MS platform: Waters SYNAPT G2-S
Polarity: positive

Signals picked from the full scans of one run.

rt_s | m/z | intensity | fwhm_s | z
88 | 176.042 | 6.0e2 | 11 | -
88 | 161.071 | 6.0e2 | 24 | -
88 | 148.112 | 5.9e2 | 18 | -
88 | 389.156 | 5.8e2 | 27 | -
88 | 194.154 | 5.7e2 | 15 | -
88 | 437.101 | 5.2e2 | 8 | -
88 | 133.052 | 4.9e2 | 6 | -
88 | 239.176 | 4.9e2 | 14 | -
88 | 345.094 | 4.5e2 | 13 | -
89 | 270.077 | 1.9e3 | 23 | -
89 | 166.086 | 1.6e3 | 12 | -
89 | 249.069 | 1.5e3 | 11 | -
89 | 195.077 | 1.4e3 | 7 | -
89 | 230.092 | 1.4e3 | 12 | -
89 | 287.146 | 1.3e3 | 21 | -
89 | 112.075 | 1.2e3 | 12 | -
89 | 253.120 | 1.2e3 | 6 | -
89 | 151.123 | 1.2e3 | 6 | -
89 | 397.146 | 1.1e3 | 9 | -
89 | 417.117 | 1.1e3 | 7 | -
89 | 163.075 | 1.0e3 | 7 | -
89 | 215.103 | 9.9e2 | 12 | -
89 | 180.087 | 9.9e2 | 8 | -
89 | 246.111 | 9.2e2 | 9 | -
89 | 192.138 | 8.3e2 | 9 | -
89 | 157.098 | 7.9e2 | 39 | -
89 | 158.118 | 7.5e2 | 11 | -
89 | 306.091 | 7.5e2 | 15 | -
89 | 204.123 | 6.9e2 | 5 | -
89 | 250.145 | 6.7e2 | 11 | -
89 | 235.134 | 6.6e2 | 16 | -
89 | 290.137 | 6.5e2 | 8 | -
89 | 180.075 | 6.1e2 | 10 | -
89 | 423.199 | 6.1e2 | 7 | -
89 | 321.030 | 5.9e2 | 19 | -
89 | 193.097 | 5.7e2 | 14 | -
89 | 128.082 | 5.6e2 | 24 | -
89 | 229.154 | 5.5e2 | 16 | -
89 | 322.128 | 5.5e2 | 16 | -
89 | 190.107 | 5.4e2 | 25 | -
89 | 150.066 | 5.3e2 | 24 | -
89 | 180.138 | 5.3e2 | 30 | -
89 | 317.100 | 5.2e2 | 10 | -
89 | 405.133 | 5.1e2 | 10 | -
89 | 272.111 | 5.0e2 | 15 | -
89 | 219.113 | 4.9e2 | 15 | -
89 | 254.019 | 4.6e2 | 22 | -
89 | 269.150 | 4.5e2 | 14 | -
89 | 169.097 | 4.4e2 | 23 | -
89 | 268.153 | 4.4e2 | 17 | -
90 | 297.144 | 2.4e3 | 32 | 1
90 | 486.502 | 2.1e3 | 30 | -
90 | 372.237 | 1.8e3 | 32 | 1
90 | 210.076 | 1.6e3 | 10 | -
90 | 163.123 | 1.5e3 | 7 | -
90 | 240.269 | 1.5e3 | 29 | -
90 | 197.103 | 1.3e3 | 19 | -
90 | 173.092 | 1.2e3 | 9 | -
90 | 211.108 | 1.0e3 | 13 | -
90 | 143.030 | 9.6e2 | 13 | -
90 | 279.094 | 9.1e2 | 22 | -
90 | 228.099 | 8.7e2 | 4 | -
90 | 286.050 | 8.2e2 | 23 | -
90 | 140.034 | 8.0e2 | 9 | -
90 | 255.134 | 7.9e2 | 33 | -
90 | 195.149 | 7.7e2 | 9 | -
90 | 310.147 | 7.6e2 | 29 | -
90 | 195.101 | 7.2e2 | 6 | -
90 | 159.008 | 7.2e2 | 12 | -
90 | 190.134 | 6.7e2 | 26 | -
90 | 176.107 | 6.6e2 | 15 | -
90 | 370.960 | 6.6e2 | 11 | -
90 | 297.167 | 6.4e2 | 23 | -
90 | 126.022 | 6.2e2 | 12 | -
90 | 172.133 | 6.2e2 | 17 | -
90 | 410.182 | 5.9e2 | 19 | -
90 | 192.065 | 5.9e2 | 8 | -
90 | 135.080 | 5.5e2 | 20 | -
90 | 110.060 | 5.3e2 | 18 | -
90 | 186.124 | 5.3e2 | 13 | -
90 | 174.093 | 5.0e2 | 10 | -
90 | 310.078 | 4.9e2 | 8 | -
90 | 141.055 | 4.8e2 | 21 | -
90 | 250.106 | 4.6e2 | 6 | -
90 | 216.135 | 4.5e2 | 10 | -
91 | 257.113 | 2.3e3 | 14 | 1
91 | 230.139 | 2.0e3 | 14 | 1
91 | 329.156 | 1.6e3 | 10 | -
91 | 123.079 | 1.1e3 | 15 | -
91 | 208.169 | 9.2e2 | 9 | -
91 | 248.127 | 8.9e2 | 13 | -
91 | 213.107 | 8.4e2 | 5 | -
91 | 208.133 | 8.2e2 | 15 | -
91 | 127.123 | 7.8e2 | 7 | -
91 | 200.092 | 7.8e2 | 6 | -
91 | 364.127 | 7.5e2 | 5 | -
91 | 180.102 | 7.4e2 | 12 | -
91 | 181.086 | 7.3e2 | 9 | -
91 | 313.133 | 7.2e2 | 7 | -
91 | 200.128 | 7.0e2 | 9 | -
91 | 178.122 | 6.5e2 | 13 | -
91 | 412.142 | 6.4e2 | 24 | -
91 | 212.128 | 6.4e2 | 13 | -
91 | 253.158 | 6.3e2 | 5 | -
91 | 219.115 | 6.2e2 | 9 | -
91 | 266.088 | 5.4e2 | 16 | -
91 | 170.045 | 5.3e2 | 14 | -
91 | 231.081 | 5.3e2 | 9 | -
91 | 193.122 | 5.3e2 | 11 | -
91 | 332.115 | 5.2e2 | 12 | -
91 | 247.135 | 5.0e2 | 10 | -
91 | 348.152 | 4.9e2 | 7 | -
91 | 223.144 | 4.8e2 | 8 | -
91 | 551.630 | 4.6e2 | 20 | -
91 | 355.070 | 4.6e2 | 24 | -
91 | 154.051 | 4.6e2 | 10 | -
92 | 133.043 | 2.1e3 | 7 | -
92 | 832.239 | 1.8e3 | 27 | -
92 | 244.118 | 1.8e3 | 12 | -
92 | 208.096 | 1.6e3 | 9 | -
92 | 283.074 | 1.1e3 | 23 | -
92 | 143.082 | 1.1e3 | 15 | -
92 | 186.088 | 1.0e3 | 11 | -
92 | 188.073 | 1.0e3 | 12 | -
92 | 138.055 | 9.9e2 | 13 | -
92 | 200.106 | 8.6e2 | 15 | -
92 | 245.127 | 8.4e2 | 13 | -
92 | 154.061 | 8.2e2 | 16 | -
92 | 126.066 | 7.5e2 | 33 | -
92 | 214.107 | 6.6e2 | 37 | -
92 | 127.086 | 6.5e2 | 9 | -
92 | 135.055 | 6.5e2 | 8 | -
92 | 109.076 | 6.2e2 | 9 | -
92 | 207.149 | 5.8e2 | 18 | -
92 | 209.153 | 5.6e2 | 8 | -
92 | 216.102 | 5.2e2 | 13 | -
92 | 120.081 | 5.1e2 | 15 | -
92 | 119.060 | 5.1e2 | 20 | -
92 | 226.180 | 5.0e2 | 6 | -
92 | 168.078 | 4.9e2 | 21 | -
92 | 186.149 | 4.9e2 | 11 | -
92 | 163.112 | 4.8e2 | 13 | -
93 | 137.060 | 2.2e3 | 11 | -
93 | 135.092 | 1.9e3 | 4 | -
93 | 132.102 | 1.7e3 | 11 | -
93 | 284.331 | 1.5e3 | 23 | -
93 | 190.087 | 1.3e3 | 10 | -
93 | 207.115 | 1.1e3 | 8 | -
93 | 122.047 | 1.1e3 | 22 | -
93 | 473.082 | 1.1e3 | 20 | -
93 | 119.035 | 9.9e2 | 10 | -
93 | 152.034 | 9.1e2 | 20 | -
93 | 156.102 | 8.6e2 | 10 | -
93 | 251.102 | 6.2e2 | 20 | -
93 | 186.112 | 6.2e2 | 11 | -
93 | 762.219 | 5.9e2 | 14 | -
93 | 138.021 | 5.1e2 | 14 | -
93 | 176.071 | 5.1e2 | 19 | -
93 | 189.127 | 4.8e2 | 17 | -
93 | 182.117 | 4.4e2 | 8 | -
94 | 758.220 | 2.2e3 | 11 | -
94 | 147.092 | 1.7e3 | 10 | -
94 | 178.134 | 7.9e2 | 10 | -
94 | 149.096 | 7.5e2 | 14 | -
94 | 191.118 | 6.1e2 | 18 | -
94 | 208.108 | 5.9e2 | 14 | -
94 | 761.210 | 5.3e2 | 4 | -
94 | 109.101 | 4.9e2 | 27 | -
94 | 326.379 | 4.8e2 | 19 | -
94 | 457.109 | 4.8e2 | 8 | -
94 | 133.101 | 4.6e2 | 32 | -
95 | 334.337 | 2.0e3 | 27 | -
95 | 833.239 | 1.3e3 | 18 | 1
95 | 170.117 | 1.2e3 | 11 | -
95 | 550.627 | 1.2e3 | 21 | -
95 | 536.165 | 1.1e3 | 73 | -
95 | 188.128 | 7.4e2 | 6 | -
95 | 317.214 | 6.5e2 | 21 | -
95 | 388.393 | 6.1e2 | 19 | -
95 | 246.051 | 5.5e2 | 27 | -
95 | 171.114 | 5.2e2 | 15 | -
95 | 175.123 | 4.4e2 | 21 | -
96 | 248.149 | 1.4e3 | 15 | -
96 | 146.117 | 6.9e2 | 10 | -
97 | 226.144 | 1.0e3 | 18 | -
99 | 611.184 | 1.7e3 | 76 | -
100 | 152.022 | 1.1e3 | 30 | -
100 | 124.039 | 7.9e2 | 24 | -
100 | 122.097 | 4.4e2 | 16 | -
101 | 487.506 | 7.6e2 | 16 | -
101 | 167.070 | 6.8e2 | 8 | -
101 | 167.118 | 6.4e2 | 12 | -
102 | 106.029 | 1.1e3 | 23 | -
102 | 435.128 | 1.0e3 | 22 | -
102 | 305.303 | 8.1e2 | 20 | -
102 | 239.102 | 4.9e2 | 18 | -
103 | 137.107 | 1.1e3 | 14 | -
103 | 291.044 | 8.6e2 | 22 | -
104 | 169.133 | 2.3e3 | 5 | -
104 | 184.133 | 1.0e3 | 5 | -
104 | 283.105 | 6.7e2 | 20 | -
104 | 126.091 | 6.1e2 | 6 | -
104 | 196.057 | 5.2e2 | 20 | -
104 | 232.154 | 5.1e2 | 21 | -
105 | 457.111 | 6.4e2 | 14 | -
105 | 833.251 | 5.8e2 | 9 | -
105 | 608.124 | 4.5e2 | 14 | -
106 | 289.047 | 1.9e3 | 31 | 1
106 | 495.065 | 1.7e3 | 22 | 1
107 | 136.048 | 1.8e3 | 28 | -
107 | 511.039 | 1.5e3 | 23 | 1
107 | 760.223 | 1.0e3 | 18 | -
107 | 180.150 | 6.5e2 | 7 | -
107 | 212.034 | 6.0e2 | 28 | -
107 | 246.047 | 4.5e2 | 22 | -
108 | 152.107 | 1.5e3 | 28 | -
109 | 193.134 | 1.3e3 | 11 | -
109 | 134.096 | 8.6e2 | 10 | -
109 | 178.134 | 8.6e2 | 7 | -
109 | 117.110 | 4.8e2 | 11 | -
110 | 210.185 | 1.7e3 | 10 | 1
110 | 149.071 | 1.4e3 | 11 | -
110 | 115.062 | 9.2e2 | 27 | -
110 | 479.091 | 7.1e2 | 19 | -
110 | 164.107 | 6.8e2 | 9 | -
110 | 159.092 | 6.5e2 | 11 | -
111 | 371.166 | 5.4e2 | 18 | -
112 | 151.076 | 7.0e2 | 6 | -
112 | 350.085 | 5.1e2 | 26 | -
112 | 678.123 | 4.5e2 | 11 | -
113 | 181.134 | 1.1e3 | 13 | -
113 | 297.123 | 6.6e2 | 26 | -
113 | 196.062 | 5.5e2 | 14 | -
113 | 522.354 | 5.2e2 | 9 | -
113 | 309.004 | 4.7e2 | 25 | -
115 | 206.046 | 1.6e3 | 29 | -
115 | 245.096 | 8.5e2 | 8 | -
115 | 121.076 | 5.3e2 | 11 | -
115 | 403.117 | 4.6e2 | 9 | -
115 | 313.074 | 4.5e2 | 12 | -
115 | 447.137 | 4.4e2 | 12 | -
116 | 188.074 | 1.1e3 | 8 | -
116 | 213.124 | 7.3e2 | 10 | -
116 | 179.118 | 6.0e2 | 18 | -
117 | 186.059 | 5.5e2 | 17 | -
118 | 128.107 | 1.5e3 | 5 | -
118 | 520.339 | 1.5e3 | 8 | 1
118 | 139.123 | 7.9e2 | 8 | -
118 | 833.246 | 7.2e2 | 8 | -
118 | 392.190 | 5.4e2 | 12 | -
118 | 110.097 | 4.9e2 | 5 | -
119 | 496.339 | 1.1e3 | 8 | 1
119 | 331.071 | 1.1e3 | 15 | -
119 | 169.134 | 1.0e3 | 18 | -
119 | 255.977 | 6.7e2 | 18 | -
119 | 293.029 | 5.6e2 | 9 | -
120 | 141.102 | 8.4e2 | 13 | -
120 | 167.068 | 5.9e2 | 9 | -
120 | 208.064 | 5.4e2 | 9 | -
121 | 183.113 | 2.4e3 | 15 | -
121 | 124.076 | 1.3e3 | 8 | -
121 | 291.046 | 8.9e2 | 8 | -
121 | 240.004 | 8.8e2 | 21 | -
121 | 303.138 | 6.7e2 | 12 | -
121 | 447.140 | 5.8e2 | 10 | -
122 | 148.076 | 1.2e3 | 25 | -
123 | 118.123 | 2.4e3 | 5 | -
123 | 100.112 | 7.7e2 | 4 | -
123 | 445.110 | 5.5e2 | 14 | -
124 | 121.065 | 2.0e3 | 8 | -
124 | 371.168 | 9.5e2 | 8 | -
124 | 419.050 | 5.2e2 | 17 | -
125 | 129.102 | 1.7e3 | 5 | -
125 | 167.118 | 1.7e3 | 6 | -
125 | 269.079 | 1.4e3 | 3 | -
125 | 381.093 | 5.5e2 | 15 | -
126 | 271.059 | 1.8e3 | 19 | 1
126 | 255.074 | 1.5e3 | 13 | -
126 | 128.082 | 7.5e2 | 15 | -
126 | 264.039 | 7.5e2 | 10 | -
126 | 482.361 | 7.4e2 | 7 | -
126 | 244.154 | 5.9e2 | 19 | -
126 | 216.103 | 5.3e2 | 17 | -
126 | 180.139 | 4.5e2 | 16 | -
127 | 149.060 | 2.3e3 | 7 | -
127 | 154.073 | 2.2e3 | 6 | -
127 | 227.140 | 1.9e3 | 5 | -
127 | 134.060 | 1.6e3 | 7 | -
127 | 397.070 | 1.3e3 | 14 | -
127 | 320.096 | 1.3e3 | 10 | -
127 | 226.144 | 1.3e3 | 25 | -
127 | 425.157 | 1.2e3 | 13 | 1
127 | 210.087 | 8.7e2 | 7 | -
127 | 495.044 | 8.6e2 | 13 | -
127 | 122.060 | 8.4e2 | 8 | -
127 | 229.119 | 8.2e2 | 9 | -
127 | 123.092 | 8.1e2 | 9 | -
127 | 296.065 | 8.0e2 | 5 | -
127 | 126.077 | 7.9e2 | 8 | -
127 | 106.065 | 7.8e2 | 5 | -
127 | 158.154 | 6.4e2 | 5 | -
127 | 158.060 | 6.3e2 | 15 | -
127 | 145.133 | 5.9e2 | 6 | -
127 | 435.123 | 5.5e2 | 7 | -
127 | 184.109 | 5.5e2 | 9 | -
128 | 313.032 | 2.3e3 | 9 | 1
128 | 301.213 | 2.3e3 | 12 | -
128 | 336.070 | 2.1e3 | 10 | -
128 | 187.123 | 2.0e3 | 36 | -
128 | 182.081 | 1.4e3 | 19 | -
128 | 266.137 | 1.3e3 | 13 | -
128 | 409.183 | 1.1e3 | 12 | -
128 | 515.208 | 1.0e3 | 5 | -
128 | 252.121 | 1.0e3 | 13 | -
128 | 249.069 | 9.4e2 | 9 | -
128 | 202.048 | 9.2e2 | 12 | -
128 | 293.075 | 9.0e2 | 13 | -
128 | 211.108 | 8.7e2 | 17 | -
128 | 224.030 | 8.7e2 | 22 | -
128 | 404.111 | 8.3e2 | 10 | -
128 | 271.048 | 8.1e2 | 12 | -
128 | 188.092 | 7.4e2 | 21 | -
128 | 205.097 | 7.4e2 | 24 | -
128 | 427.172 | 7.2e2 | 10 | -
128 | 194.118 | 7.0e2 | 21 | -
128 | 256.118 | 6.4e2 | 9 | -
128 | 439.099 | 6.3e2 | 11 | -
128 | 242.102 | 6.0e2 | 26 | -
128 | 192.087 | 5.9e2 | 20 | -
128 | 218.013 | 5.9e2 | 27 | -
128 | 286.070 | 4.9e2 | 10 | -
128 | 261.099 | 4.7e2 | 18 | -
128 | 208.133 | 4.7e2 | 11 | -
128 | 289.066 | 4.6e2 | 18 | -
128 | 209.117 | 4.5e2 | 11 | -
128 | 295.164 | 4.4e2 | 8 | -
128 | 240.159 | 4.4e2 | 37 | -
128 | 240.123 | 4.4e2 | 41 | -
129 | 252.159 | 1.4e3 | 11 | -
129 | 270.095 | 1.3e3 | 10 | -
129 | 280.093 | 1.2e3 | 11 | -
129 | 268.103 | 1.1e3 | 13 | -
129 | 372.237 | 1.1e3 | 33 | -
129 | 415.101 | 1.0e3 | 11 | -
129 | 464.098 | 8.6e2 | 9 | -
129 | 309.049 | 8.2e2 | 10 | -
129 | 191.081 | 7.8e2 | 10 | -
129 | 242.114 | 7.3e2 | 17 | -
129 | 260.075 | 6.7e2 | 10 | -
129 | 254.080 | 6.5e2 | 11 | -
129 | 140.071 | 5.7e2 | 12 | -
129 | 293.138 | 5.3e2 | 7 | -
129 | 181.072 | 4.9e2 | 25 | -
129 | 169.097 | 4.9e2 | 17 | -
129 | 323.122 | 4.6e2 | 9 | -
129 | 125.096 | 4.6e2 | 18 | -
129 | 188.106 | 4.5e2 | 15 | -
131 | 191.053 | 2.2e3 | 17 | -
131 | 167.056 | 1.5e3 | 11 | -
131 | 264.121 | 1.5e3 | 9 | -
131 | 208.097 | 1.4e3 | 19 | -
131 | 479.071 | 1.2e3 | 12 | -
131 | 399.127 | 1.2e3 | 11 | -
131 | 557.069 | 1.1e3 | 10 | -
131 | 209.093 | 1.1e3 | 15 | -
131 | 185.129 | 1.1e3 | 5 | -
131 | 248.064 | 1.1e3 | 9 | -
131 | 130.086 | 1.0e3 | 26 | -
131 | 374.253 | 1.0e3 | 18 | -
131 | 248.090 | 9.7e2 | 11 | -
131 | 319.126 | 8.8e2 | 16 | -
131 | 238.093 | 8.1e2 | 19 | -
131 | 310.146 | 7.2e2 | 15 | -
131 | 236.090 | 7.1e2 | 11 | -
131 | 226.180 | 7.0e2 | 22 | -
131 | 313.071 | 6.9e2 | 15 | -
131 | 228.063 | 6.5e2 | 18 | -
131 | 310.163 | 6.4e2 | 26 | -
131 | 214.108 | 5.7e2 | 24 | -
131 | 138.065 | 5.6e2 | 15 | -
131 | 171.113 | 5.6e2 | 14 | -
131 | 151.097 | 5.5e2 | 10 | -
131 | 330.227 | 5.5e2 | 15 | -
131 | 489.102 | 4.9e2 | 39 | -
131 | 292.152 | 4.8e2 | 12 | -
131 | 168.102 | 4.8e2 | 7 | -
131 | 108.081 | 4.6e2 | 9 | -
132 | 179.118 | 1.7e3 | 9 | -
132 | 202.107 | 1.6e3 | 14 | -
132 | 165.066 | 1.4e3 | 9 | -
132 | 473.083 | 1.3e3 | 14 | -
132 | 291.084 | 1.2e3 | 16 | -
132 | 224.128 | 1.2e3 | 17 | -
132 | 270.078 | 1.1e3 | 12 | -
132 | 147.055 | 1.0e3 | 15 | -
132 | 121.040 | 1.0e3 | 26 | -
132 | 163.042 | 8.9e2 | 14 | -
132 | 245.095 | 7.8e2 | 17 | -
132 | 223.144 | 6.9e2 | 25 | -
132 | 203.035 | 6.8e2 | 9 | -
